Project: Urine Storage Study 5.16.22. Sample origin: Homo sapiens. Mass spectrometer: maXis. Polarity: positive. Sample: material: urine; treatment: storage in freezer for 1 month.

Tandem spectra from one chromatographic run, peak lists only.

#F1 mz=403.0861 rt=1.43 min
- 105.031 16
- 181.086 5
- 223.089 5
- 224.029 100
- 225.030 15
- 225.106 5
- 300.081 5

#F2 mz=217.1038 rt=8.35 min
- 124.085 48
- 173.078 100
- 184.057 85
- 207.109 56
- 217.103 98

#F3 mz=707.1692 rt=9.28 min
- 113.058 2
- 123.041 4
- 181.084 3
- 184.072 9
- 223.062 3
- 224.062 2
- 225.042 2
- 285.013 3
- 343.017 2
- 351.140 2
- 357.071 4
- 359.032 2
- 361.024 3
- 373.096 3
- 705.353 2
- 707.169 100

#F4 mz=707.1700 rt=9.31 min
- 123.040 4
- 184.073 29
- 265.146 4
- 293.140 4
- 299.059 6
- 301.057 5
- 355.070 4
- 357.067 8
- 361.033 4
- 705.466 5
- 707.166 100

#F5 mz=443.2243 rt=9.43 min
- 121.064 82
- 123.041 62
- 137.057 93
- 179.070 48
- 181.080 100
- 209.116 59
- 223.092 52
- 237.110 63
- 267.116 58
- 441.289 72
- 443.227 54

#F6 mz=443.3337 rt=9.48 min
- 121.060 8
- 123.041 7
- 135.077 6
- 137.057 6
- 137.097 5
- 165.085 6
- 181.087 6
- 237.111 5
- 311.146 7
- 441.295 7
- 443.334 100

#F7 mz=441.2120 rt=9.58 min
- 123.041 100
- 165.054 70
- 179.109 41
- 181.086 35
- 193.083 55
- 195.102 46
- 197.074 45
- 209.077 57
- 223.093 38
- 237.108 81
- 251.125 37
- 263.125 44
- 439.231 46

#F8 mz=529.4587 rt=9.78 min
- 89.061 7
- 133.086 10
- 179.068 5
- 181.084 7
- 195.096 5
- 197.079 7
- 209.075 8
- 211.093 7
- 267.119 8
- 281.135 6
- 283.119 5
- 295.149 5
- 325.163 7
- 327.198 6
- 329.157 5
- 527.397 7
- 527.446 16
- 529.460 100

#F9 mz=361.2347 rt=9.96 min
- 109.099 4
- 361.234 100

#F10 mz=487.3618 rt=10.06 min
- 121.101 5
- 123.043 12
- 135.036 4
- 137.055 4
- 165.089 6
- 179.103 5
- 195.096 5
- 197.082 5
- 211.093 4
- 253.106 4
- 485.394 4
- 487.358 100

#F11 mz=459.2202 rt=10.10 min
- 123.041 9
- 179.068 10
- 181.082 9
- 197.081 6
- 235.132 5
- 311.148 8
- 457.199 4
- 457.289 6
- 457.348 100

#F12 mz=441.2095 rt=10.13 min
- 121.064 49
- 123.041 99
- 147.081 29
- 165.053 35
- 179.066 44
- 181.082 78
- 183.064 38
- 193.081 70
- 197.075 55
- 221.115 53
- 223.095 45
- 237.109 32
- 239.093 27
- 241.102 28
- 275.124 30
- 439.236 100

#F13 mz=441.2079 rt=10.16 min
- 109.102 46
- 121.061 42
- 123.041 100
- 137.055 29
- 177.109 34
- 181.081 38
- 195.105 35
- 197.077 47
- 209.083 40
- 237.108 66
- 249.109 33
- 255.123 53
- 311.149 36
- 325.130 33
- 438.215 35
- 439.216 31
- 441.213 33

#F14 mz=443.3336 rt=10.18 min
- 114.064 3
- 121.064 3
- 123.040 14
- 123.077 3
- 133.088 3
- 165.089 4
- 181.083 6
- 195.100 3
- 197.078 5
- 211.092 4
- 237.110 7
- 239.085 3
- 251.126 4
- 255.119 3
- 295.152 3
- 441.205 4
- 443.335 100

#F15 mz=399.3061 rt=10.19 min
- 114.093 6
- 121.062 11
- 123.040 8
- 165.090 6
- 183.063 4
- 207.096 4
- 209.079 11
- 239.085 4
- 251.128 4
- 267.120 7
- 271.157 9
- 399.309 100

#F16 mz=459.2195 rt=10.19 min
- 123.039 12
- 181.082 8
- 195.100 6
- 197.074 9
- 255.116 9
- 267.118 5
- 457.273 10
- 457.348 100

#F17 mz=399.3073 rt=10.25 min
- 121.062 17
- 123.040 7
- 125.093 4
- 133.085 4
- 165.090 6
- 179.069 5
- 181.081 4
- 197.076 6
- 209.073 4
- 237.111 4
- 271.147 4
- 338.334 4
- 339.344 4
- 397.182 6
- 399.307 100

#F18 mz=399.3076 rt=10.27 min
- 121.063 19
- 122.066 6
- 163.069 4
- 165.089 13
- 183.062 5
- 193.085 5
- 195.094 5
- 209.075 9
- 223.094 4
- 233.194 4
- 271.148 6
- 399.309 100

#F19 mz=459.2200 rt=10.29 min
- 123.040 11
- 123.080 5
- 181.083 6
- 183.059 6
- 195.094 5
- 197.077 8
- 221.115 6
- 237.113 7
- 249.143 5
- 329.157 9
- 457.283 6
- 457.351 100

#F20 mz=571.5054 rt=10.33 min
- 89.051 5
- 114.065 7
- 121.061 7
- 123.041 19
- 133.087 9
- 165.052 6
- 181.081 8
- 193.083 8
- 197.075 10
- 223.093 11
- 237.109 11
- 249.104 7
- 255.118 5
- 267.122 6
- 293.131 6
- 307.152 5
- 325.155 6
- 371.231 11
- 569.246 6
- 569.487 11
- 571.505 100

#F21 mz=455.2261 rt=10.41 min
- 114.066 44
- 121.063 58
- 123.042 100
- 153.051 42
- 177.088 48
- 181.081 46
- 191.068 41
- 209.079 85
- 211.098 57
- 223.091 41
- 235.129 62
- 237.113 39
- 238.107 40
- 323.149 59
- 453.205 46
- 455.230 52

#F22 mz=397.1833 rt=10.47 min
- 121.065 100
- 123.040 75
- 133.085 47
- 193.084 71
- 210.083 44
- 251.125 71
- 265.102 42
- 337.128 44
- 395.178 50

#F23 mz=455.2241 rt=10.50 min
- 114.065 37
- 123.040 76
- 165.090 45
- 197.078 54
- 209.079 100
- 223.093 61
- 235.128 47
- 237.110 91
- 267.119 58
- 295.106 44
- 309.129 42
- 455.225 40

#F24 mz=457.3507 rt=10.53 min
- 123.040 5
- 137.059 7
- 139.072 10
- 179.063 5
- 181.081 5
- 191.067 5
- 197.078 7
- 209.083 5
- 237.108 7
- 269.135 8
- 455.330 5
- 457.351 100

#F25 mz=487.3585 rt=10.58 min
- 97.063 4
- 121.067 7
- 123.040 9
- 177.086 4
- 179.109 4
- 183.064 8
- 197.078 4
- 209.078 7
- 239.090 4
- 255.120 4
- 485.305 5
- 487.359 100

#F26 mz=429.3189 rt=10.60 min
- 123.042 9
- 181.083 6
- 209.079 7
- 237.105 5
- 267.116 6
- 427.301 7
- 429.319 100

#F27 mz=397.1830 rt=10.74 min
- 121.062 100
- 179.071 47
- 181.082 61
- 195.097 63
- 209.077 68
- 237.107 66
- 267.122 58
- 268.123 52
- 335.189 55
- 395.200 50
- 397.186 96

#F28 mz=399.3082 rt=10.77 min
- 121.063 16
- 123.042 11
- 179.066 6
- 181.084 5
- 197.079 8
- 233.188 5
- 379.320 7
- 397.179 7
- 399.308 100

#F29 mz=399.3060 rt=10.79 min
- 109.097 5
- 121.062 5
- 123.041 15
- 123.076 5
- 181.082 4
- 209.085 6
- 399.308 100

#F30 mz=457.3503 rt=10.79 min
- 121.060 5
- 123.038 15
- 164.081 8
- 165.056 5
- 181.083 9
- 193.085 7
- 197.079 6
- 211.098 6
- 237.107 8
- 239.098 5
- 251.122 5
- 255.119 6
- 267.118 5
- 455.228 6
- 455.336 6
- 457.349 100
